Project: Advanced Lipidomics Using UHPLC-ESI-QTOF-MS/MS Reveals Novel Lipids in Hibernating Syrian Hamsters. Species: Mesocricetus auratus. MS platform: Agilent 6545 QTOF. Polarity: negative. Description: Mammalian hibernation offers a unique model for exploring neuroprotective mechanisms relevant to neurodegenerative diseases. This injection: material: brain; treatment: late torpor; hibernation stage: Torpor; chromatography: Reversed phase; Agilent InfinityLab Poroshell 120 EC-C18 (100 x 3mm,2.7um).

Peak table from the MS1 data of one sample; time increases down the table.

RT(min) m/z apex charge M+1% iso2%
11.97 840.643 4.9e3 - - -
11.97 1628.343 4.6e3 1 107 -
11.97 986.659 4.1e3 1 70 -
11.97 1126.851 3.9e3 1 61 -
11.97 1056.900 3.9e3 1 69 -
11.97 710.628 3.6e3 1 60 -
11.97 1092.866 3.5e3 1 71 -
11.97 1078.850 3.4e3 1 81 -
11.97 1000.735 3.0e3 1 75 -
11.97 959.638 2.9e3 - - -
11.97 1112.836 2.8e3 1 61 -
11.97 932.703 2.3e3 1 59 -
11.97 1072.685 2.2e3 1 51 -
11.97 684.611 2.2e3 - - -
11.97 1574.253 2.0e3 1 98 -
11.97 776.551 1.9e3 1 59 -
11.97 928.869 1.9e3 - - -
11.97 918.641 1.9e3 - - -
11.97 824.580 1.7e3 - - -
11.97 900.837 1.6e3 - - -
11.97 1128.672 1.5e3 - - -
11.97 1583.262 1.5e3 - - -
11.97 1040.663 1.2e3 - - -
11.97 1106.691 1.2e3 - - -
11.97 700.585 1.1e3 - - -
11.98 956.658 8.1e3 1 67 47
11.98 765.623 4.1e3 1 53 -
11.98 920.680 3.5e3 1 61 -
11.98 1641.348 2.7e3 - - -
11.98 918.686 2.2e3 - - -
11.98 1132.898 1.6e3 - - -
11.98 1614.329 5.2e3 1 94 -
11.98 981.704 3.5e3 - - -
11.98 880.599 3.3e3 1 61 67
11.98 1138.852 3.1e3 1 60 91
11.98 1118.884 2.6e3 1 65 60
11.98 1026.751 2.6e3 1 79 -
11.98 1626.327 2.5e3 - - -
11.98 883.610 2.3e3 1 60 -
11.98 1124.838 2.3e3 1 72 -
11.98 1152.868 2.3e3 1 68 -
11.98 857.602 2.3e3 1 55 -
11.98 930.687 1.6e3 - - -
11.98 911.646 1.2e3 - - -
11.99 972.645 7.7e3 1 57 23
11.99 944.612 6.6e3 1 60 27
11.99 832.616 6.5e3 1 50 -
11.99 768.590 5.0e3 1 48 -
11.99 896.683 4.3e3 1 53 -
11.99 1096.932 3.7e3 1 75 -
11.99 1104.868 3.0e3 1 77 87
11.99 982.674 2.9e3 1 57 43
11.99 1068.902 2.7e3 1 76 -
11.99 1090.854 2.5e3 1 70 -
11.99 1038.663 2.5e3 1 72 -
11.99 912.696 2.4e3 1 52 -
11.99 667.515 2.3e3 - - -
11.99 653.499 1.0e3 - - -
12.00 1058.671 5.4e3 1 55 -
12.00 976.667 5.3e3 1 58 -
12.00 852.691 5.0e3 1 54 -
12.00 695.546 3.8e3 - - -
12.00 805.594 3.4e3 - - -
12.00 641.535 2.6e3 - - -
12.00 495.441 2.2e3 - - -
12.00 1140.673 1.8e3 - - -
12.01 353.341 4.3e3 1 33 -
12.01 481.425 4.0e3 1 36 -
12.01 976.735 3.1e3 1 65 -
12.01 888.608 2.4e3 - - -
12.01 579.534 1.4e3 - - -
12.02 657.578 8.0e3 1 44 -
12.02 1002.751 3.8e3 1 71 -
12.02 855.656 3.4e3 1 56 -
12.02 630.558 2.2e3 - - -
12.02 537.487 1.9e3 - - -
12.02 895.712 1.8e3 - - -
12.02 594.581 1.8e3 - - -
12.02 312.297 1.3e3 - - -
12.02 713.433 1.3e3 - - -
12.03 970.665 8.0e3 1 70 -
12.03 898.662 6.9e3 1 53 -
12.03 942.634 6.4e3 1 68 62
12.03 621.472 6.0e3 - - -
12.03 683.593 5.9e3 1 48 -
12.03 866.589 4.0e3 - - -
12.03 892.602 3.8e3 1 56 -
12.03 734.592 3.4e3 - - -
12.03 1056.690 3.4e3 1 52 -
12.03 709.563 2.9e3 - - -
12.03 681.530 2.9e3 1 53 -
12.03 656.574 2.8e3 - - -
12.03 1008.693 2.7e3 1 65 -
12.03 890.610 2.1e3 - - -
12.03 1094.952 2.0e3 - - -
12.03 974.685 1.9e3 - - -
12.03 1088.873 1.8e3 - - -
12.03 690.604 1.8e3 - - -
12.03 907.658 1.6e3 - - -
12.03 771.456 1.6e3 - - -
12.03 1102.888 1.5e3 - - -
12.03 447.269 1.4e3 - - -
12.03 929.666 1.4e3 - - -
12.03 917.621 1.3e3 - - -
12.03 433.317 1.3e3 - - -
12.03 864.584 9.8e2 - - -
12.03 595.540 3.7e3 - - -
12.03 984.741 2.8e3 - - -
12.03 754.655 1.5e3 - - -
12.03 757.628 1.3e3 - - -
12.04 727.618 6.4e3 1 46 -
12.04 964.706 3.5e3 1 60 -
12.04 287.993 3.1e3 - - -
12.04 467.409 2.8e3 - - -
12.04 613.361 1.7e3 - - -
12.04 978.749 1.6e3 1 79 -
12.04 423.297 1.5e3 - - -
12.04 899.608 1.2e3 - - -
12.04 501.269 1.0e3 - - -
12.05 632.597 5.2e3 1 51 -
12.05 365.266 4.5e3 1 25 -
12.05 821.592 3.3e3 - - -
12.05 910.658 2.9e3 1 61 -
12.05 674.578 2.7e3 - - -
12.05 936.674 2.3e3 1 66 -
12.05 867.595 2.3e3 1 62 -
12.05 752.604 2.2e3 - - -
12.05 509.456 2.0e3 - - -
12.05 1010.756 2.0e3 - - -
12.05 1119.714 1.9e3 - - -
12.05 824.607 1.8e3 - - -
12.05 998.745 1.6e3 - - -
12.05 764.548 1.5e3 - - -
12.05 675.022 1.5e3 - - -
12.05 185.154 1.4e3 - - -
12.05 240.968 1.3e3 - - -
12.05 797.563 1.3e3 - - -
12.05 753.597 1.3e3 - - -
12.05 171.138 1.2e3 - - -
12.06 642.558 5.6e3 1 48 36
12.06 1037.711 5.5e3 - - -
12.06 720.577 4.6e3 1 54 -
12.06 672.570 4.5e3 1 52 -
12.06 511.016 3.7e3 - - -
12.06 938.689 3.7e3 1 64 -
12.06 822.595 2.8e3 1 69 -
12.06 750.586 2.7e3 - - -
12.06 606.581 2.6e3 - - -
12.06 622.475 2.5e3 - - -
12.06 751.606 2.4e3 - - -
12.06 696.550 1.9e3 - - -
12.06 972.735 1.9e3 1 70 -
12.06 593.550 1.8e3 - - -
12.06 693.566 1.8e3 - - -
12.06 948.591 1.6e3 - - -
12.06 792.580 1.6e3 - - -
12.06 650.608 1.5e3 - - -
12.06 521.274 1.3e3 - - -
12.06 716.628 1.3e3 - - -
12.06 441.032 1.2e3 - - -
12.07 387.025 7.3e3 - - -
12.07 469.027 4.7e3 - - -
12.07 368.360 4.3e3 - - -
12.07 593.019 2.8e3 - - -
12.07 682.590 2.8e3 - - -
12.07 1024.758 2.6e3 1 65 -
12.07 605.477 2.4e3 - - -
12.07 116.972 1.8e3 - - -
12.07 278.186 1.7e3 - - -
12.07 551.503 1.6e3 - - -
12.07 1062.017 1.4e3 - - -
12.07 205.159 1.1e3 - - -
12.07 974.607 1.1e3 - - -
12.08 1000.737 6.5e3 1 62 -
12.08 709.609 5.5e3 1 49 -
12.08 760.606 3.2e3 1 51 -
12.08 596.541 1.8e3 - - -
12.08 470.278 1.7e3 - - -
12.08 253.216 9.9e2 - - -
12.08 840.692 7.5e3 1 43 -
12.08 1038.708 5.6e3 1 60 -
12.08 1060.686 3.4e3 - - -
12.08 978.683 2.7e3 - - -
12.08 983.018 2.5e3 - - -
12.08 894.610 1.6e3 - - -
12.08 288.029 1.6e3 - - -
12.08 1034.777 1.5e3 - - -
12.08 901.714 1.4e3 - - -
12.08 817.578 1.1e3 - - -
12.09 896.681 5.0e3 1 66 -
12.09 1002.599 4.5e3 1 58 -
12.09 1572.275 3.6e3 1 79 -
12.09 974.659 3.4e3 1 61 -
12.09 1026.754 3.2e3 1 61 -
12.09 960.739 2.9e3 1 69 -
12.09 730.575 2.7e3 - - -
12.09 1084.602 2.1e3 - - -
12.09 903.689 2.0e3 1 75 -
12.09 721.610 1.9e3 - - -
12.09 639.565 1.3e3 - - -
12.09 841.603 1.3e3 - - -
12.10 986.756 5.6e3 1 65 -
12.10 994.715 3.7e3 1 61 -
12.10 966.687 3.4e3 1 66 -
12.10 812.615 2.7e3 1 46 -
12.10 611.524 2.5e3 1 51 -
12.10 786.602 2.0e3 1 44 -
12.10 934.696 1.7e3 - - -
12.10 1012.672 1.5e3 - - -
12.10 854.576 1.0e3 - - -
12.11 1028.767 7.4e3 1 69 -
12.11 910.698 6.7e3 1 51 -
12.11 1110.947 5.7e3 1 61 26
12.11 1610.290 4.7e3 1 103 58
12.11 1654.361 4.5e3 1 114 -
12.11 1152.867 4.0e3 1 74 41
12.11 1082.917 3.9e3 1 64 -
12.11 1138.852 3.8e3 1 67 49
12.11 906.603 3.5e3 1 58 -
12.11 1132.899 3.2e3 1 71 40
12.11 1166.883 2.9e3 1 85 -
12.11 817.640 2.8e3 - - -
12.11 984.668 2.7e3 1 56 -
12.11 557.492 1.9e3 - - -
12.11 843.656 1.8e3 - - -
12.11 918.691 1.7e3 - - -
12.11 1146.914 1.5e3 - - -
12.11 1013.775 1.3e3 - - -
12.12 1104.868 5.3e3 1 72 42
12.12 946.617 5.1e3 1 62 26
12.12 865.613 4.8e3 - - -
12.12 1118.883 4.3e3 1 70 38
12.12 926.708 3.8e3 1 52 -
12.12 1054.783 3.4e3 1 60 -
12.12 944.657 2.9e3 1 57 -
12.12 922.603 2.1e3 - - -
12.12 992.767 1.5e3 - - -
12.12 972.673 1.3e3 - - -
12.12 1124.837 1.3e3 - - -
12.13 976.736 4.6e3 1 60 -
12.13 1154.688 3.7e3 1 68 -
12.13 1196.676 2.5e3 1 63 -
12.13 1132.706 2.0e3 1 54 -
12.13 1114.674 1.1e3 - - -
12.13 734.629 2.5e3 - - -
12.13 523.472 1.8e3 - - -
12.13 1028.617 1.6e3 1 58 -
12.13 223.081 1.4e3 - - -
12.13 205.159 1.2e3 - - -
12.14 305.214 6.4e3 1 20 -
12.14 293.176 5.1e3 - - -
12.14 884.717 3.5e3 - - -
12.14 292.202 1.7e3 - - -
12.14 1278.679 1.5e3 1 74 -
12.15 631.506 5.6e3 1 47 40
12.15 861.677 4.9e3 - - -
12.15 834.658 3.4e3 1 62 49
12.15 396.392 3.3e3 - - -
12.15 319.230 3.2e3 - - -
12.15 798.681 2.8e3 1 54 -
12.15 808.619 2.4e3 - - -
12.15 450.330 2.2e3 - - -
12.15 493.338 1.8e3 - - -
12.15 389.290 1.8e3 - - -
12.15 785.618 1.5e3 - - -
12.15 199.169 1.5e3 - - -
12.15 639.512 1.3e3 - - -
12.15 299.257 1.1e3 - - -
12.16 417.321 5.0e3 1 29 -
12.16 1004.767 4.5e3 1 63 -
12.16 695.636 4.4e3 - - -
12.16 415.306 2.6e3 - - -
12.16 899.695 2.4e3 - - -
12.16 693.479 1.8e3 - - -
12.16 744.622 1.5e3 - - -
12.16 771.643 1.4e3 - - -
12.16 403.263 1.1e3 - - -
12.17 309.279 2.5e3 - - -
12.17 836.696 2.3e3 1 67 -
12.17 768.668 2.0e3 1 61 -
12.17 1031.786 1.7e3 - - -
12.17 942.634 1.6e3 1 75 -
12.17 985.744 1.5e3 - - -
12.17 893.608 1.1e3 - - -
12.17 754.640 1.1e3 - - -
12.17 633.458 1.0e3 - - -
12.18 1034.709 7.1e3 1 61 22
12.18 924.674 6.0e3 1 52 -
12.18 1056.690 3.1e3 1 56 -
12.18 974.688 2.1e3 1 58 -
12.18 1116.710 1.1e3 - - -
12.18 325.149 9.8e2 - - -
12.18 366.269 9.6e2 - - -
12.18 726.539 5.1e3 1 51 110
12.18 698.628 4.5e3 - - -
12.18 158.974 3.5e3 - - -
12.18 981.770 2.9e3 1 41 -
12.18 738.657 2.9e3 1 39 -
12.18 972.805 2.8e3 1 86 33
12.18 871.626 2.0e3 - - -
12.18 829.639 1.9e3 - - -
12.18 701.602 1.9e3 1 69 -
12.18 1138.693 1.4e3 - - -
12.18 944.773 1.2e3 - - -
12.18 966.851 1.1e3 - - -
12.19 712.635 7.0e3 1 40 -
12.19 1006.782 4.2e3 1 64 24
12.19 924.804 4.1e3 1 53 26
12.19 736.644 3.5e3 1 55 -
12.19 938.820 3.2e3 1 64 36
12.19 746.641 2.9e3 1 48 -
12.19 1012.770 2.7e3 1 53 -
12.19 778.653 2.4e3 - - -
12.19 674.584 1.5e3 - - -
12.20 734.591 7.4e3 1 43 14
12.20 620.598 4.9e3 1 47 -
12.20 650.608 3.9e3 - - -
12.20 664.623 3.0e3 1 62 -
12.20 958.788 2.8e3 1 62 -
12.20 130.943 2.5e3 - - -
12.20 986.820 2.0e3 1 80 -
12.20 715.614 1.4e3 - - -
12.20 742.653 1.2e3 - - -
12.20 739.625 1.1e3 - - -
12.20 723.631 9.7e2 - - -
12.21 854.708 6.6e3 1 58 18
12.21 860.674 3.1e3 - - -
12.21 720.608 1.3e3 - - -
12.21 752.554 1.3e3 - - -
12.21 976.771 1.2e3 - - -
12.21 786.626 1.1e3 - - -
12.21 1038.786 9.9e2 - - -
12.21 601.342 9.7e2 - - -
12.22 1074.701 7.5e3 1 67 18
12.22 992.698 5.6e3 1 49 -
12.22 1156.704 3.1e3 1 61 -
12.22 704.619 2.8e3 - - -
12.22 793.656 2.7e3 - - -
12.22 689.571 2.3e3 1 51 -
12.22 1198.692 2.3e3 1 63 -
12.22 914.727 2.2e3 1 63 -
12.22 745.631 2.0e3 - - -
12.22 946.671 1.8e3 - - -
12.22 1280.695 1.6e3 - - -
12.22 1011.761 1.6e3 - - -
12.22 696.621 1.1e3 - - -
12.22 1028.674 1.1e3 - - -
12.22 1084.931 1.1e3 - - -
12.23 732.650 6.2e3 1 45 14
12.23 826.632 3.9e3 1 58 -
12.23 988.675 3.9e3 1 56 -
12.23 860.659 3.5e3 - - -
12.23 833.628 3.4e3 - - -
12.23 960.643 3.3e3 1 54 -
12.23 960.740 1.9e3 1 67 -
12.23 908.629 1.9e3 1 75 92
12.23 1134.721 1.5e3 - - -
12.23 1106.882 1.4e3 - - -
12.23 1112.963 1.2e3 - - -
12.23 913.660 1.2e3 - - -
12.23 1120.897 1.2e3 - - -
12.23 986.690 1.0e3 - - -
12.23 900.714 7.4e3 1 58 -
12.23 800.616 6.2e3 1 42 -
12.23 555.513 5.5e3 1 42 -
12.23 808.609 4.2e3 1 71 43
12.23 796.622 3.9e3 1 52 -
12.23 982.717 2.9e3 1 66 -
12.23 885.627 2.0e3 - - -
12.23 652.597 1.9e3 - - -
12.23 922.695 1.7e3 - - -
12.23 882.619 1.7e3 1 71 -
12.23 911.639 1.5e3 1 64 -
12.23 934.612 1.3e3 - - -
12.23 1064.718 1.2e3 - - -
12.24 956.716 1.9e3 - - -
12.24 852.609 1.9e3 1 65 -
12.24 917.703 1.8e3 1 70 -
12.24 883.687 1.8e3 1 56 -
12.24 986.755 1.3e3 - - -
12.25 988.772 5.6e3 1 67 -
12.25 1026.774 3.1e3 1 74 -
12.25 1110.770 2.6e3 1 80 -
12.25 579.534 2.0e3 - - -
12.25 1048.756 1.6e3 1 56 -
12.25 1192.774 1.3e3 - - -
12.26 1014.786 2.4e3 1 55 -
12.26 1052.788 1.7e3 1 80 -
12.26 607.565 1.5e3 - - -
12.26 1010.702 1.4e3 - - -
12.27 1054.785 5.6e3 1 62 49
12.27 898.733 2.8e3 1 73 -
12.27 565.519 1.9e3 - - -
12.28 902.685 6.8e3 - - -
12.28 938.757 4.7e3 1 60 21
12.28 410.407 1.9e3 - - -
12.28 972.680 1.8e3 1 75 -
12.28 944.648 1.5e3 1 71 -
12.28 240.968 1.5e3 - - -
12.28 581.530 1.4e3 - - -
